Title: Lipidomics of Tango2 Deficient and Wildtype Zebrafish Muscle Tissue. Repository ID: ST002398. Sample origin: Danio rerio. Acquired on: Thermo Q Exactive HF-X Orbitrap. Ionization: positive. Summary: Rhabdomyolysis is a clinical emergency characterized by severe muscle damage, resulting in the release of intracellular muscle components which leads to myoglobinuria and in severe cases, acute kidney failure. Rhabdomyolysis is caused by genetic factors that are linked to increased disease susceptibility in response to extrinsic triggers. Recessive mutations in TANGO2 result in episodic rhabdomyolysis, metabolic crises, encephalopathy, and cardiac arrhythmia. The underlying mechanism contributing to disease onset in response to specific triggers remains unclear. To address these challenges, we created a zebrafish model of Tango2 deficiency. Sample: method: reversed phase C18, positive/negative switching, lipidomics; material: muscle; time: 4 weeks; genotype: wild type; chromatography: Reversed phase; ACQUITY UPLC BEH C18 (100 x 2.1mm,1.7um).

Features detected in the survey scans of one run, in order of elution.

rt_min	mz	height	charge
3.26	772.3595	1.5e6	-
3.28	665.5982	1.5e6	-
3.31	480.3450	7.9e6	1
3.31	1281.3522	1.9e6	-
3.31	1578.4258	1.7e6	-
3.31	559.2941	1.7e6	-
3.33	576.3657	5.4e6	-
3.33	499.3478	2.8e6	-
3.33	1017.6888	2.0e6	-
3.33	468.3898	1.6e6	-
3.35	1061.5641	3.8e6	1
3.35	459.2489	3.0e6	-
3.35	545.3413	2.3e6	-
3.35	360.3623	2.0e6	-
3.35	972.6256	1.6e6	-
3.37	518.3226	1.0e7	1
3.37	478.3296	7.5e6	1
3.37	311.2366	2.9e6	-
3.37	991.6720	2.2e6	-
3.37	335.2942	2.1e6	-
3.37	710.3935	1.8e6	-
3.37	443.2750	1.7e6	-
3.37	966.9700	1.6e6	2
3.37	294.1149	1.5e6	-
3.37	258.1099	1.4e6	-
3.40	403.2842	1.0e7	1
3.40	977.4371	7.2e6	1
3.40	1045.5905	6.4e6	1
3.40	502.3465	5.3e6	-
3.40	1024.7326	4.6e6	1
3.40	425.2653	4.3e6	1
3.40	409.2925	4.1e6	1
3.40	218.9066	3.0e6	-
3.40	352.3208	2.4e6	-
3.40	313.2735	2.1e6	-
3.42	736.4079	6.0e6	1
3.44	678.3337	7.4e6	1
3.44	218.9019	6.8e6	-
3.44	974.9561	6.4e6	2
3.44	469.1182	5.6e6	-
